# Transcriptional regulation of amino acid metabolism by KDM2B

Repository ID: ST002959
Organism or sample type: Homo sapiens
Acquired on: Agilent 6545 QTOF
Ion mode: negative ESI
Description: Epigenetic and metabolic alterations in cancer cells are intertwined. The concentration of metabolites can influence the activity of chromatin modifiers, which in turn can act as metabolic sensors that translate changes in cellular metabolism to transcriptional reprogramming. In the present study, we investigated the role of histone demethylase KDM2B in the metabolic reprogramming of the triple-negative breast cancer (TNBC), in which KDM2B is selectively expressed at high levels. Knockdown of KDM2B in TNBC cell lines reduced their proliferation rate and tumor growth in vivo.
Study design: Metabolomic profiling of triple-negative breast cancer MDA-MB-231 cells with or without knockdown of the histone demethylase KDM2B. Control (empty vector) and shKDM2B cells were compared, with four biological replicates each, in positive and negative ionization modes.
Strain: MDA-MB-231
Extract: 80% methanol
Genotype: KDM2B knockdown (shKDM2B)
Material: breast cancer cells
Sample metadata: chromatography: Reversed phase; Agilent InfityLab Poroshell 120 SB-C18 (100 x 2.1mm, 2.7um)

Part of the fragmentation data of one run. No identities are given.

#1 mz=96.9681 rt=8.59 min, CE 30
78.957:100% | 79.956:7%

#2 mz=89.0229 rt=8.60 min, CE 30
59.012:7% | 60.992:7% | 72.935:8% | 89.023:100%

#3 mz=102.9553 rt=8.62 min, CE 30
50.950:86% | 57.392:94% | 74.187:100% | 79.472:91% | 93.731:97%

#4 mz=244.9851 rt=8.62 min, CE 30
56.909:3% | 59.012:4% | 87.007:4% | 113.002:3% | 114.024:3% | 115.020:4% | 130.017:3% | 180.988:100% | 184.983:4% | 204.988:14% | 216.038:5% | 224.997:12%

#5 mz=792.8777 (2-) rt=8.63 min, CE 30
153.030:4% | 224.103:10% | 227.122:5% | 242.113:6% | 262.155:4% | 287.118:4% | 319.188:11% | 333.123:4% | 364.142:6% | 379.142:4% | 418.258:9% | 478.227:11% | 487.159:4% | 523.300:21% | 524.312:7% | 547.317:4% | 548.302:7% | 558.226:16% | 559.227:6% | 565.322:100% | 566.330:34% | 575.244:11% | 588.231:6% | 605.263:6% | 679.328:4% | 729.284:53% | 730.294:16% | 741.293:5% | 759.301:37% | 760.289:11% | 768.879:6% | 808.436:15% | 809.445:9% | 954.404:10% | 962.482:5% | 984.403:7%

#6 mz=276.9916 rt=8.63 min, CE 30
102.004:3% | 114.952:2% | 130.015:14% | 131.012:54% | 144.031:7% | 145.028:24% | 146.011:7% | 192.990:100% | 193.993:3% | 212.996:7% | 216.990:3% | 232.047:10% | 233.043:10% | 258.041:3% | 259.039:3% | 264.184:2%

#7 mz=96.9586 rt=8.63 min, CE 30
78.957:59% | 79.956:5% | 96.958:100%

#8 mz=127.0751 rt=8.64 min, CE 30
72.934:44% | 120.372:48% | 127.075:100%

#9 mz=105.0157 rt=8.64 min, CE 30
72.137:86% | 105.017:100%

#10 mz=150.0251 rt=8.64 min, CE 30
68.994:6% | 79.929:5% | 104.020:69% | 105.016:100% | 122.951:6% | 130.017:9% | 130.992:19%

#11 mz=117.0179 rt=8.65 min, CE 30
67.076:18% | 73.028:100% | 99.924:50% | 103.041:21%

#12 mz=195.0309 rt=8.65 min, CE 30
55.014:5% | 58.974:6% | 61.009:7% | 67.943:5% | 79.964:5% | 89.003:18% | 90.865:5% | 116.999:8% | 130.991:100% | 147.010:6% | 148.984:6% | 154.991:21% | 160.840:41% | 166.992:6% | 174.999:25% | 177.017:8% | 191.247:7% | 193.015:6% | 195.030:16%

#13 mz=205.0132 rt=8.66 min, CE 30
120.989:2% | 130.017:10% | 131.012:23% | 158.011:41% | 159.008:100% | 164.996:4% | 175.019:4% | 205.013:3%

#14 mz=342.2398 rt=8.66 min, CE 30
69.987:14% | 115.087:5% | 130.085:100% | 131.091:3% | 183.150:3% | 199.182:3% | 211.144:29% | 228.024:2% | 234.093:2% | 298.252:36% | 299.252:3% | 336.962:3% | 342.239:65%

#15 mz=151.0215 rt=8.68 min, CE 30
104.020:20% | 105.016:100% | 122.951:5% | 130.017:4% | 130.992:18%

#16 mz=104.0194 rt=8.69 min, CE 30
57.787:21% | 62.160:21% | 70.424:100% | 95.423:22% | 97.724:31% | 99.331:21%

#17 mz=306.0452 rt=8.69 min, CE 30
63.967:5% | 82.892:4% | 84.995:4% | 105.904:4% | 108.990:5% | 130.015:15% | 131.012:24% | 154.993:7% | 173.027:10% | 174.024:96% | 175.019:100% | 181.008:15% | 192.987:6% | 201.013:9% | 202.993:4% | 218.031:5% | 220.983:8% | 244.026:16% | 245.023:7% | 261.040:7% | 262.039:23% | 263.035:8% | 287.039:22% | 288.033:75% | 289.033:19%

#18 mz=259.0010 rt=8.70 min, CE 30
53.936:5% | 59.012:4% | 128.023:18% | 129.020:84% | 130.016:70% | 145.007:6% | 146.939:8% | 154.991:60% | 174.997:100% | 195.004:28% | 198.982:10% | 215.042:5% | 216.038:20% | 217.036:12% | 218.990:12% | 242.035:12%

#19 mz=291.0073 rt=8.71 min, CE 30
73.003:4% | 86.008:4% | 118.861:3% | 129.020:4% | 130.017:20% | 131.012:11% | 144.031:4% | 145.062:4% | 166.991:17% | 182.988:4% | 186.997:100% | 202.993:4% | 207.004:37% | 210.982:5% | 217.033:4% | 218.031:4% | 227.011:6% | 230.988:8% | 244.026:5% | 250.994:5%

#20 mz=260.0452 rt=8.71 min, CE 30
128.023:5% | 129.020:62% | 130.015:100% | 131.012:28% | 154.991:11% | 174.997:11% | 195.004:4% | 216.039:9% | 217.033:27% | 218.031:11% | 220.983:3% | 242.034:7% | 243.031:16% | 260.046:9%

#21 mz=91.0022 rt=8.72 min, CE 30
65.250:38% | 71.855:100% | 81.542:44%

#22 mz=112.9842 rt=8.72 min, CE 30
68.994:100% | 112.985:6%

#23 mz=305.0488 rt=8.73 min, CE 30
97.047:5% | 128.998:5% | 130.017:15% | 131.012:11% | 154.991:7% | 161.001:6% | 173.027:45% | 174.024:100% | 175.019:50% | 181.008:26% | 201.013:12% | 220.983:26% | 225.000:7% | 243.031:11% | 244.026:10% | 248.754:5% | 262.039:18% | 286.041:13% | 287.039:57% | 288.034:38% | 305.050:8%

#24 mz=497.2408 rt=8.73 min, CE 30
70.088:25% | 71.024:14% | 74.023:73% | 119.048:35% | 125.849:4% | 129.102:5% | 130.086:5% | 140.070:8% | 143.118:5% | 163.086:52% | 169.097:10% | 186.124:6% | 187.109:19% | 201.092:4% | 203.081:8% | 214.124:14% | 258.112:100% | 259.118:6% | 271.145:5% | 272.049:5% | 272.178:25% | 273.236:5% | 281.131:4% | 289.154:14% | 290.911:4% | 316.164:12% | 326.153:11% | 347.210:53% | 348.213:6% | 378.220:14% | 391.200:9% | 453.252:11% | 497.245:88%

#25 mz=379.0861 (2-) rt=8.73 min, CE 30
86.024:31% | 91.733:14% | 105.952:17% | 128.034:54% | 140.440:17% | 143.045:41% | 164.071:43% | 179.045:20% | 186.124:59% | 197.058:26% | 198.533:16% | 215.948:15% | 218.138:14% | 224.103:33% | 229.135:71% | 254.077:23% | 254.990:19% | 272.091:89% | 304.062:62% | 334.180:100% | 335.180:24% | 399.725:16% | 477.841:16%

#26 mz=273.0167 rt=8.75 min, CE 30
59.012:21% | 68.919:10% | 72.937:10% | 82.075:12% | 87.007:16% | 88.039:14% | 92.995:15% | 129.020:22% | 130.017:10% | 149.001:20% | 169.007:100% | 189.014:40% | 192.990:21% | 209.019:14% | 212.996:25% | 230.052:15% | 232.986:18%

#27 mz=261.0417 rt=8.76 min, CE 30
129.020:25% | 130.017:100% | 131.012:60% | 216.038:3% | 217.036:16% | 218.031:24% | 219.026:3% | 243.031:10% | 244.029:8% | 261.043:11%

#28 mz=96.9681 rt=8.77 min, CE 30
78.957:100% | 79.956:8%

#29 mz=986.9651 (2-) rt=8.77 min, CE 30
223.120:27% | 224.103:81% | 241.130:100% | 259.142:49% | 446.205:18% | 589.790:16% | 700.343:17% | 725.341:47% | 725.841:30% | 733.849:54% | 734.355:46% | 739.859:22% | 740.332:56% | 740.846:30% | 748.855:52% | 749.354:33% | 749.866:26% | 810.863:60% | 811.371:54% | 811.876:19% | 816.879:15% | 817.367:17% | 817.855:18% | 821.416:65% | 822.422:23% | 825.875:73% | 826.374:63% | 826.872:33% | 847.897:25% | 848.389:15% | 848.881:17% | 865.423:19% | 956.449:18% | 1007.475:17% | 1622.712:16% | 1652.761:15%

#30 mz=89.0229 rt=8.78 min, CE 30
60.992:8% | 64.022:5% | 81.115:6% | 89.023:100%

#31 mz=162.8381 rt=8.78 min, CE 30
89.968:2% | 92.994:4% | 101.004:2% | 102.023:2% | 118.991:21% | 142.991:8% | 162.838:100%

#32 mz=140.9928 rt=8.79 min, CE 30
61.586:35% | 64.243:32% | 68.808:34% | 70.286:100% | 73.419:36% | 76.706:31% | 84.427:31% | 85.298:31% | 108.933:35% | 130.679:40%

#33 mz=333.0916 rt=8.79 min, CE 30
137.070:4% | 149.034:5% | 171.057:5% | 209.002:4% | 211.124:5% | 229.010:4% | 255.114:100% | 256.117:10% | 288.034:2% | 289.033:2% | 314.032:3% | 315.026:4%

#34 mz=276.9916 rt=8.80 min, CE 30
92.891:3% | 107.010:2% | 130.016:15% | 131.012:56% | 144.031:7% | 145.029:21% | 146.011:3% | 171.081:2% | 192.990:100% | 212.996:6% | 232.047:7% | 233.042:12% | 236.979:3% | 244.029:3% | 257.046:3% | 259.039:3%

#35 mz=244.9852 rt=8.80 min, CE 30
52.993:3% | 59.012:3% | 71.049:3% | 87.007:7% | 115.019:4% | 161.020:3% | 180.987:100% | 181.992:4% | 185.002:3% | 202.039:4% | 204.991:18% | 218.031:4% | 224.997:16%

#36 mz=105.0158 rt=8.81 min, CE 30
50.284:51% | 60.138:61% | 72.302:100% | 73.894:54% | 79.492:57%

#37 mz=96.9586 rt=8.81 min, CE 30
78.957:57% | 79.956:3% | 96.958:100%

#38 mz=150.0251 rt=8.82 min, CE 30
68.994:6% | 73.929:5% | 98.131:7% | 104.020:62% | 105.016:100% | 108.976:6% | 122.951:7% | 130.017:11% | 131.012:15%

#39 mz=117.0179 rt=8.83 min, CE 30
70.932:23% | 73.028:100% | 99.924:34%

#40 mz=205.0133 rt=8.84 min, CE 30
130.017:13% | 131.012:21% | 158.011:42% | 159.008:100% | 161.022:2% | 164.996:5% | 175.019:5% | 185.002:2%
